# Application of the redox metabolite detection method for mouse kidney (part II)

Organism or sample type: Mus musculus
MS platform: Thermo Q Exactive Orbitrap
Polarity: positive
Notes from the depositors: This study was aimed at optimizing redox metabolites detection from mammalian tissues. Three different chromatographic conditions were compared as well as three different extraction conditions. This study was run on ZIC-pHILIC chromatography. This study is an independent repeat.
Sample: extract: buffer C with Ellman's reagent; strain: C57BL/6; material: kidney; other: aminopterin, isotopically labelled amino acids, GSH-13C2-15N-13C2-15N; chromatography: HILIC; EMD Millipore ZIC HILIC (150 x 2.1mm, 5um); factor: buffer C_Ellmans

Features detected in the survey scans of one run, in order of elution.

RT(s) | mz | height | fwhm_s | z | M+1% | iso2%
511 | 230.113 | 1.8e5 | 19 | - | - | -
511 | 268.079 | 1.2e5 | 13 | - | - | -
511 | 293.153 | 1.1e5 | 12 | - | - | -
511 | 452.218 | 1.1e5 | 6 | - | - | -
511 | 425.251 | 1.0e5 | 10 | - | - | -
511 | 188.103 | 9.2e4 | 13 | - | - | -
513 | 214.032 | 1.1e6 | 18 | - | - | -
513 | 361.208 | 9.8e5 | 15 | 1 | 18 | -
513 | 123.989 | 7.5e5 | 22 | - | - | -
513 | 244.129 | 7.1e5 | 18 | - | - | -
513 | 143.081 | 5.9e5 | 18 | - | - | -
513 | 242.126 | 4.0e5 | 15 | - | - | -
513 | 185.963 | 3.4e5 | 21 | - | - | -
513 | 178.071 | 2.4e5 | 21 | - | - | -
513 | 470.218 | 1.1e5 | 10 | - | - | -
513 | 618.182 | 1.1e5 | 30 | - | - | -
513 | 283.127 | 9.7e4 | 18 | - | - | -
514 | 234.077 | 1.1e6 | 16 | 1 | 10 | -
514 | 370.172 | 7.3e5 | 15 | - | - | -
514 | 227.100 | 6.1e5 | 13 | - | - | -
514 | 454.192 | 4.5e5 | 18 | 1 | 22 | -
514 | 250.051 | 2.4e5 | 18 | - | - | -
514 | 289.175 | 2.3e5 | 15 | - | - | -
514 | 383.191 | 1.9e5 | 10 | - | - | -
514 | 230.006 | 1.7e5 | 22 | - | - | -
514 | 730.942 | 1.7e5 | 16 | - | - | -
514 | 385.004 | 1.4e5 | 16 | - | - | -
514 | 251.185 | 1.1e5 | 21 | - | - | -
514 | 330.102 | 1.1e5 | 15 | - | - | -
514 | 209.153 | 1.1e5 | 34 | - | - | -
514 | 364.148 | 9.6e4 | 9 | - | - | -
514 | 147.113 | 8.1e4 | 22 | - | - | -
514 | 397.244 | 7.9e4 | 10 | - | - | -
516 | 219.097 | 6.1e5 | 18 | - | - | -
516 | 213.084 | 5.3e5 | 13 | - | - | -
516 | 185.590 | 4.7e5 | 15 | 2 | 21 | -
516 | 148.043 | 4.2e5 | 15 | - | - | -
516 | 323.000 | 2.5e5 | 19 | - | - | -
516 | 297.142 | 1.8e5 | 13 | - | - | -
516 | 248.016 | 1.3e5 | 16 | - | - | -
516 | 823.061 | 1.3e5 | 10 | - | - | -
516 | 356.147 | 1.2e5 | 13 | - | - | -
516 | 362.138 | 1.1e5 | 16 | - | - | -
516 | 273.144 | 8.4e4 | 16 | - | - | -
516 | 196.073 | 8.2e4 | 19 | - | - | -
517 | 538.175 | 3.3e5 | 15 | - | - | -
517 | 143.995 | 2.6e5 | 22 | - | - | -
517 | 244.079 | 2.0e5 | 12 | - | - | -
517 | 249.144 | 1.8e5 | 18 | - | - | -
517 | 301.074 | 1.7e5 | 19 | - | - | -
517 | 279.047 | 1.7e5 | 18 | - | - | -
517 | 281.030 | 1.5e5 | 16 | - | - | -
517 | 394.096 | 1.3e5 | 10 | - | - | -
517 | 229.058 | 1.2e5 | 12 | - | - | -
517 | 70.065 | 1.1e5 | 15 | - | - | -
517 | 406.079 | 1.0e5 | 10 | - | - | -
517 | 332.181 | 9.9e4 | 27 | - | - | -
517 | 180.110 | 8.1e4 | 22 | - | - | -
519 | 217.068 | 1.1e6 | 15 | - | - | -
519 | 310.113 | 8.6e5 | 15 | - | - | -
519 | 332.095 | 5.6e5 | 15 | - | - | -
519 | 148.060 | 5.3e5 | 22 | - | - | -
519 | 247.139 | 5.0e5 | 16 | - | - | -
519 | 177.069 | 4.8e5 | 16 | - | - | -
519 | 397.132 | 3.9e5 | 10 | - | - | -
519 | 320.170 | 3.9e5 | 15 | - | - | -
519 | 239.114 | 3.5e5 | 15 | - | - | -
519 | 146.081 | 3.2e5 | 18 | - | - | -
519 | 233.149 | 3.1e5 | 12 | - | - | -
519 | 230.027 | 3.0e5 | 34 | - | - | -
519 | 276.119 | 3.0e5 | 15 | - | - | -
519 | 822.183 | 2.9e5 | 15 | - | - | -
519 | 658.150 | 2.6e5 | 9 | - | - | -
519 | 298.101 | 2.2e5 | 13 | - | - | -
519 | 292.102 | 2.0e5 | 18 | - | - | -
519 | 463.145 | 2.0e5 | 12 | - | - | -
519 | 260.160 | 2.0e5 | 13 | - | - | -
519 | 128.071 | 1.9e5 | 16 | - | - | -
519 | 940.352 | 1.7e5 | 9 | - | - | -
519 | 658.048 | 1.7e5 | 7 | - | - | -
519 | 346.124 | 1.4e5 | 10 | - | - | -
519 | 313.143 | 1.3e5 | 10 | - | - | -
519 | 269.110 | 1.1e5 | 6 | - | - | -
519 | 346.052 | 1.1e5 | 28 | - | - | -
519 | 614.181 | 1.1e5 | 24 | - | - | -
519 | 215.064 | 9.9e4 | 6 | - | - | -
519 | 211.058 | 9.6e4 | 7 | - | - | -
519 | 392.148 | 8.7e4 | 21 | - | - | -
519 | 360.009 | 8.5e4 | 7 | - | - | -
519 | 252.159 | 7.9e4 | 12 | - | - | -
520 | 616.177 | 1.2e6 | 44 | 1 | 42 | -
520 | 275.160 | 1.0e6 | 15 | 1 | 12 | -
520 | 303.155 | 8.6e5 | 15 | - | - | -
520 | 174.076 | 4.7e5 | 12 | - | - | -
520 | 306.030 | 3.2e5 | 19 | - | - | -
520 | 495.076 | 3.1e5 | 15 | - | - | -
520 | 939.638 | 2.7e5 | 15 | - | - | -
520 | 704.578 | 2.4e5 | 9 | - | - | -
520 | 342.127 | 2.3e5 | 10 | - | - | -
520 | 173.092 | 2.1e5 | 15 | - | - | -
520 | 320.160 | 1.5e5 | 7 | - | - | -
520 | 221.063 | 1.5e5 | 10 | - | - | -
522 | 302.070 | 7.2e5 | 22 | - | - | -
522 | 219.047 | 7.1e5 | 10 | - | - | -
522 | 407.076 | 5.9e5 | 15 | - | - | -
522 | 272.124 | 5.6e5 | 18 | - | - | -
522 | 338.182 | 3.7e5 | 15 | - | - | -
522 | 294.109 | 3.3e5 | 10 | - | - | -
522 | 194.085 | 2.9e5 | 51 | - | - | -
522 | 149.023 | 2.9e5 | 43 | - | - | -
522 | 130.050 | 2.7e5 | 41 | - | - | -
522 | 256.094 | 2.5e5 | 15 | - | - | -
522 | 212.112 | 2.3e5 | 13 | - | - | -
522 | 387.088 | 2.2e5 | 10 | - | - | -
522 | 432.191 | 2.1e5 | 13 | - | - | -
522 | 219.195 | 2.0e5 | 41 | - | - | -
522 | 379.121 | 1.8e5 | 9 | - | - | -
522 | 189.037 | 1.7e5 | 10 | - | - | -
522 | 414.178 | 1.6e5 | 15 | - | - | -
522 | 345.188 | 1.5e5 | 13 | - | - | -
522 | 326.171 | 1.4e5 | 12 | - | - | -
522 | 301.150 | 1.3e5 | 15 | - | - | -
522 | 155.107 | 1.2e5 | 33 | - | - | -
522 | 372.224 | 1.2e5 | 7 | - | - | -
522 | 469.079 | 1.2e5 | 9 | - | - | -
522 | 368.181 | 1.1e5 | 6 | - | - | -
523 | 332.164 | 9.8e5 | 13 | 1 | 23 | -
523 | 320.145 | 9.3e5 | 13 | - | - | -
523 | 213.098 | 9.2e5 | 16 | - | - | -
523 | 822.558 | 8.8e5 | 12 | - | - | -
523 | 74.060 | 8.3e5 | 16 | - | - | -
523 | 386.146 | 7.8e5 | 15 | - | - | -
523 | 390.105 | 7.3e5 | 13 | - | - | -
523 | 252.144 | 6.0e5 | 15 | - | - | -
523 | 178.059 | 5.5e5 | 13 | - | - | -
523 | 327.166 | 4.6e5 | 13 | - | - | -
523 | 176.092 | 4.5e5 | 12 | - | - | -
523 | 145.049 | 4.5e5 | 18 | - | - | -
523 | 199.100 | 4.2e5 | 13 | - | - | -
523 | 118.079 | 4.1e5 | 10 | - | - | -
523 | 888.816 | 3.6e5 | 6 | - | - | -
523 | 335.092 | 2.9e5 | 12 | - | - | -
523 | 290.170 | 2.7e5 | 9 | - | - | -
523 | 279.159 | 2.6e5 | 38 | - | - | -
523 | 193.082 | 2.4e5 | 15 | - | - | -
523 | 452.205 | 2.4e5 | 6 | - | - | -
523 | 806.569 | 1.9e5 | 12 | - | - | -
523 | 389.104 | 1.9e5 | 9 | - | - | -
523 | 189.087 | 1.7e5 | 13 | - | - | -
523 | 163.060 | 1.5e5 | 38 | - | - | -
523 | 315.166 | 1.5e5 | 18 | - | - | -
523 | 234.133 | 1.4e5 | 15 | - | - | -
523 | 214.118 | 1.3e5 | 13 | - | - | -
523 | 488.178 | 1.3e5 | 9 | - | - | -
525 | 157.074 | 1.1e6 | 12 | - | - | -
525 | 125.076 | 8.3e5 | 13 | - | - | -
525 | 371.042 | 4.6e5 | 10 | - | - | -
525 | 326.132 | 3.1e5 | 7 | - | - | -
525 | 277.139 | 2.9e5 | 10 | - | - | -
525 | 214.091 | 2.5e5 | 44 | - | - | -
525 | 84.044 | 1.8e5 | 12 | - | - | -
525 | 342.166 | 1.7e5 | 22 | - | - | -
526 | 276.191 | 1.1e6 | 9 | - | - | -
526 | 333.569 | 1.1e6 | 12 | - | - | -
526 | 688.114 | 9.4e5 | 10 | - | - | -
526 | 252.077 | 8.7e5 | 24 | - | - | -
526 | 253.022 | 4.9e5 | 13 | - | - | -
526 | 164.085 | 3.1e5 | 9 | - | - | -
526 | 331.002 | 3.0e5 | 46 | - | - | -
526 | 82.052 | 2.7e5 | 10 | - | - | -
526 | 888.983 | 2.5e5 | 15 | - | - | -
526 | 385.150 | 2.1e5 | 13 | - | - | -
527 | 162.076 | 1.3e6 | 22 | - | - | -
527 | 822.685 | 1.3e6 | 6 | - | - | -
527 | 572.232 | 8.6e5 | 7 | - | - | -
527 | 367.065 | 8.4e5 | 12 | - | - | -
527 | 822.434 | 8.0e5 | 16 | - | - | -
527 | 354.202 | 6.8e5 | 10 | - | - | -
527 | 86.060 | 3.7e5 | 15 | - | - | -
527 | 74.014 | 2.3e5 | 9 | - | - | -
529 | 731.164 | 6.1e5 | 4 | - | - | -
529 | 139.123 | 2.8e5 | 22 | - | - | -
530 | 361.165 | 1.2e6 | 17 | - | - | -
532 | 344.146 | 1.3e6 | 15 | - | - | -
532 | 258.063 | 1.1e6 | 12 | - | - | -
532 | 445.163 | 8.9e5 | 12 | - | - | -
532 | 187.126 | 4.5e5 | 158 | - | - | -
533 | 361.087 | 9.0e5 | 16 | - | - | -
535 | 115.050 | 7.9e5 | 17 | - | - | -
536 | 281.095 | 1.3e6 | 19 | - | - | -
536 | 350.181 | 1.2e6 | 12 | - | - | -
536 | 523.199 | 9.5e5 | 10 | - | - | -
538 | 132.036 | 1.0e6 | 20 | - | - | -
539 | 134.077 | 4.9e5 | 13 | - | - | -
541 | 91.769 | 3.7e5 | 13 | - | - | -
542 | 127.020 | 1.0e6 | 23 | - | - | -
542 | 261.604 | 9.8e5 | 13 | - | - | -
542 | 166.062 | 9.1e5 | 23 | - | - | -
542 | 391.184 | 7.7e5 | 17 | - | - | -
543 | 633.154 | 7.3e5 | 10 | - | - | -
545 | 178.043 | 1.0e6 | 25 | - | - | -
545 | 86.095 | 7.5e5 | 19 | - | - | -
546 | 273.018 | 7.2e5 | 13 | - | - | -
546 | 97.027 | 5.7e5 | 16 | - | - | -
548 | 97.028 | 7.7e5 | 14 | - | - | -
548 | 378.047 | 6.2e5 | 12 | - | - | -
548 | 159.029 | 4.9e5 | 12 | - | - | -
549 | 473.085 | 1.2e6 | 10 | - | - | -
549 | 129.018 | 1.1e6 | 19 | - | - | -
549 | 848.128 | 9.7e5 | 12 | - | - | -
549 | 426.047 | 7.9e5 | 12 | - | - | -
549 | 599.101 | 7.5e5 | 10 | - | - | -
549 | 126.060 | 5.2e5 | 14 | - | - | -
551 | 398.033 | 1.1e6 | 14 | - | - | -
551 | 95.013 | 6.2e5 | 17 | - | - | -
552 | 147.069 | 1.3e6 | 7 | - | - | -
552 | 751.095 | 1.1e6 | 12 | - | - | -
552 | 71.073 | 9.1e5 | 6 | - | - | -
552 | 773.076 | 7.0e5 | 14 | - | - | -
552 | 628.077 | 6.3e5 | 7 | - | - | -
552 | 219.174 | 4.4e5 | 7 | - | - | -
554 | 235.042 | 7.0e5 | 12 | - | - | -
554 | 645.098 | 6.0e5 | 7 | - | - | -
554 | 73.900 | 3.3e5 | 13 | - | - | -
555 | 458.101 | 7.3e5 | 9 | - | - | -
555 | 523.047 | 6.7e5 | 16 | - | - | -
555 | 707.605 | 5.2e5 | 6 | - | - | -
555 | 315.075 | 3.2e5 | 12 | - | - | -
555 | 80.964 | 2.1e5 | 7 | - | - | -
556 | 914.145 | 1.1e6 | 13 | - | - | -
556 | 582.591 | 1.1e6 | 10 | - | - | -
556 | 485.071 | 5.5e5 | 9 | - | - | -
556 | 131.047 | 4.8e5 | 12 | - | - | -
556 | 75.100 | 4.7e5 | 118 | - | - | -
556 | 520.585 | 4.4e5 | 12 | - | - | -
556 | 583.092 | 3.8e5 | 6 | - | - | -
556 | 336.119 | 3.8e5 | 9 | - | - | -
556 | 331.002 | 3.7e5 | 29 | - | - | -
556 | 112.023 | 3.1e5 | 9 | - | - | -
556 | 319.149 | 3.0e5 | 10 | - | - | -
558 | 126.017 | 8.6e5 | 12 | - | - | -
558 | 395.069 | 7.9e5 | 12 | - | - | -
558 | 73.901 | 5.6e5 | 12 | - | - | -
558 | 298.039 | 2.5e5 | 10 | - | - | -
558 | 126.091 | 2.2e5 | 10 | - | - | -
558 | 190.127 | 2.2e5 | 15 | - | - | -
558 | 731.276 | 1.9e5 | 12 | - | - | -
559 | 524.058 | 6.3e5 | 15 | - | - | -
559 | 177.123 | 3.9e5 | 13 | - | - | -
559 | 465.105 | 3.4e5 | 7 | - | - | -
559 | 307.150 | 3.3e5 | 13 | - | - | -
561 | 169.058 | 5.8e5 | 18 | - | - | -
561 | 334.066 | 5.3e5 | 13 | - | - | -
561 | 148.082 | 3.8e5 | 13 | - | - | -
561 | 172.060 | 2.2e5 | 12 | - | - | -
561 | 136.589 | 2.1e5 | 10 | - | - | -
561 | 125.071 | 2.0e5 | 25 | - | - | -
561 | 87.055 | 1.6e5 | 13 | - | - | -
561 | 768.091 | 1.4e5 | 9 | - | - | -
562 | 190.071 | 1.1e6 | 15 | - | - | -
562 | 428.036 | 6.7e5 | 13 | - | - | -
562 | 130.159 | 5.6e5 | 42 | - | - | -
562 | 420.332 | 5.5e5 | 297 | - | - | -
562 | 301.114 | 4.8e5 | 12 | - | - | -
562 | 225.123 | 4.2e5 | 12 | - | - | -
562 | 822.435 | 3.6e5 | 13 | - | - | -
562 | 209.077 | 3.2e5 | 19 | - | - | -
562 | 267.097 | 3.1e5 | 12 | - | - | -
562 | 279.101 | 2.7e5 | 24 | - | - | -
562 | 460.193 | 2.3e5 | 13 | - | - | -
562 | 687.100 | 1.7e5 | 12 | - | - | -
562 | 888.814 | 1.6e5 | 22 | - | - | -
562 | 172.116 | 1.5e5 | 25 | - | - | -
564 | 174.040 | 1.1e6 | 25 | - | - | -
564 | 277.139 | 8.9e5 | 15 | - | - | -
564 | 384.549 | 2.7e5 | 10 | - | - | -
564 | 116.034 | 2.0e5 | 13 | - | - | -
564 | 287.135 | 1.5e5 | 7 | - | - | -
565 | 180.086 | 1.1e6 | 6 | - | - | -
565 | 173.092 | 6.1e5 | 16 | - | - | -
565 | 291.155 | 5.5e5 | 18 | - | - | -
565 | 111.092 | 4.4e5 | 105 | - | - | -
565 | 116.071 | 3.6e5 | 7 | - | - | -
565 | 242.113 | 2.6e5 | 13 | - | - | -
565 | 296.066 | 2.4e5 | 15 | - | - | -
565 | 268.085 | 2.2e5 | 16 | - | - | -
565 | 127.087 | 1.7e5 | 12 | - | - | -
565 | 184.181 | 1.7e5 | 22 | - | - | -
565 | 145.050 | 1.4e5 | 9 | - | - | -
567 | 686.098 | 8.3e5 | 18 | - | - | -
567 | 186.087 | 7.9e5 | 15 | - | - | -
567 | 337.142 | 4.6e5 | 13 | - | - | -
567 | 537.041 | 4.5e5 | 24 | - | - | -
567 | 290.087 | 3.8e5 | 15 | - | - | -
567 | 276.155 | 3.7e5 | 13 | - | - | -
567 | 356.156 | 3.6e5 | 10 | - | - | -
567 | 811.112 | 3.0e5 | 10 | - | - | -
567 | 264.127 | 2.6e5 | 18 | - | - | -
567 | 238.099 | 1.9e5 | 32 | - | - | -
567 | 368.425 | 1.8e5 | 24 | - | - | -
567 | 309.165 | 1.4e5 | 12 | - | - | -
567 | 888.980 | 1.2e5 | 10 | - | - | -
567 | 123.040 | 1.1e5 | 18 | - | - | -
568 | 230.113 | 1.2e6 | 13 | - | - | -
568 | 326.108 | 1.2e6 | 13 | 1 | 15 | -
568 | 237.108 | 4.2e5 | 15 | - | - | -
568 | 308.098 | 3.1e5 | 15 | - | - | -
568 | 255.095 | 3.1e5 | 12 | - | - | -
568 | 221.113 | 3.1e5 | 10 | - | - | -
568 | 516.426 | 2.8e5 | 224 | - | - | -
568 | 313.114 | 2.4e5 | 9 | - | - | -
568 | 473.120 | 2.3e5 | 12 | - | - | -
568 | 124.087 | 2.1e5 | 112 | - | - | -
568 | 232.043 | 2.1e5 | 9 | - | - | -
568 | 284.196 | 1.8e5 | 16 | - | - | -
568 | 244.165 | 1.5e5 | 19 | - | - | -
568 | 272.124 | 1.1e5 | 13 | - | - | -
568 | 361.135 | 1.0e5 | 7 | - | - | -
568 | 610.183 | 9.4e4 | 7 | - | - | -
570 | 272.171 | 3.5e5 | 13 | - | - | -
570 | 382.076 | 3.0e5 | 13 | - | - | -
570 | 155.043 | 2.5e5 | 9 | - | - | -
570 | 130.086 | 2.5e5 | 15 | - | - | -
570 | 339.264 | 2.2e5 | 28 | - | - | -
570 | 480.083 | 2.1e5 | 12 | - | - | -
570 | 246.181 | 1.9e5 | 10 | - | - | -
570 | 271.069 | 1.9e5 | 9 | - | - | -
570 | 163.071 | 1.9e5 | 15 | - | - | -
570 | 169.986 | 1.7e5 | 15 | - | - | -
570 | 214.032 | 1.5e5 | 6 | - | - | -
570 | 267.108 | 1.4e5 | 12 | - | - | -
570 | 202.071 | 1.3e5 | 10 | - | - | -
570 | 285.155 | 1.3e5 | 7 | - | - | -
570 | 356.181 | 1.1e5 | 13 | - | - | -
570 | 143.107 | 9.2e4 | 7 | - | - | -
570 | 383.117 | 8.5e4 | 6 | - | - | -
571 | 144.982 | 8.4e5 | 32 | - | - | -
571 | 329.193 | 2.0e5 | 15 | - | - | -
571 | 262.140 | 1.7e5 | 10 | - | - | -
571 | 238.092 | 1.5e5 | 16 | - | - | -
571 | 529.117 | 1.4e5 | 12 | - | - | -
571 | 175.108 | 1.4e5 | 12 | - | - | -
571 | 792.589 | 1.4e5 | 12 | - | - | -
571 | 375.224 | 1.3e5 | 6 | - | - | -
571 | 373.172 | 1.3e5 | 16 | - | - | -
571 | 137.046 | 1.2e5 | 19 | - | - | -
571 | 206.102 | 1.1e5 | 15 | - | - | -
571 | 128.107 | 1.0e5 | 7 | - | - | -
573 | 365.105 | 3.8e5 | 12 | - | - | -
573 | 348.090 | 3.2e5 | 12 | - | - | -
573 | 377.050 | 2.2e5 | 9 | - | - | -
573 | 231.134 | 2.0e5 | 15 | - | - | -
573 | 147.113 | 1.9e5 | 18 | - | - | -
573 | 236.222 | 1.2e5 | 12 | - | - | -
573 | 336.140 | 1.2e5 | 12 | - | - | -
573 | 328.011 | 1.2e5 | 13 | - | - | -
573 | 337.160 | 1.1e5 | 7 | - | - | -
573 | 382.123 | 1.1e5 | 7 | - | - | -
574 | 345.127 | 1.2e6 | 12 | 1 | 14 | -
574 | 372.151 | 4.9e5 | 15 | - | - | -
574 | 204.134 | 4.4e5 | 12 | - | - | -
574 | 247.165 | 2.7e5 | 15 | - | - | -
574 | 285.105 | 2.6e5 | 9 | - | - | -
574 | 198.089 | 2.5e5 | 15 | - | - | -
574 | 379.238 | 2.4e5 | 26 | - | - | -
574 | 317.170 | 2.3e5 | 13 | - | - | -
574 | 301.187 | 2.1e5 | 12 | - | - | -
574 | 290.134 | 2.0e5 | 16 | - | - | -
574 | 687.147 | 1.9e5 | 10 | - | - | -
574 | 346.161 | 1.9e5 | 7 | - | - | -
574 | 364.187 | 1.5e5 | 15 | - | - | -
574 | 544.457 | 1.4e5 | 19 | - | - | -
574 | 276.119 | 1.4e5 | 10 | - | - | -
574 | 157.134 | 1.3e5 | 21 | - | - | -
574 | 295.096 | 1.2e5 | 15 | - | - | -
574 | 186.149 | 1.1e5 | 13 | - | - | -
575 | 175.071 | 1.2e6 | 13 | - | - | -
575 | 371.042 | 9.9e5 | 13 | 1 | 11 | 10
575 | 275.160 | 7.8e5 | 13 | 1 | 18 | -
575 | 194.058 | 7.7e5 | 12 | - | - | -
575 | 361.100 | 4.7e5 | 12 | - | - | -
575 | 297.144 | 3.6e5 | 12 | - | - | -
575 | 192.024 | 3.4e5 | 10 | - | - | -
575 | 273.155 | 3.3e5 | 12 | - | - | -
575 | 165.088 | 3.0e5 | 22 | - | - | -
575 | 286.176 | 2.7e5 | 15 | - | - | -
575 | 172.072 | 2.2e5 | 10 | - | - | -
575 | 473.161 | 2.1e5 | 10 | - | - | -
575 | 462.147 | 1.9e5 | 26 | - | - | -
575 | 305.134 | 1.7e5 | 18 | - | - | -
575 | 200.164 | 1.7e5 | 25 | - | - | -
575 | 617.179 | 1.6e5 | 24 | - | - | -
575 | 421.335 | 1.6e5 | 25 | - | - | -
575 | 328.187 | 1.5e5 | 16 | - | - | -
575 | 386.112 | 1.2e5 | 9 | - | - | -
575 | 284.098 | 9.8e4 | 10 | - | - | -
577 | 146.165 | 1.1e6 | 24 | - | - | -
577 | 326.171 | 8.6e5 | 13 | 1 | 20 | -
577 | 86.060 | 5.4e5 | 15 | - | - | -
577 | 228.098 | 4.3e5 | 12 | - | - | -
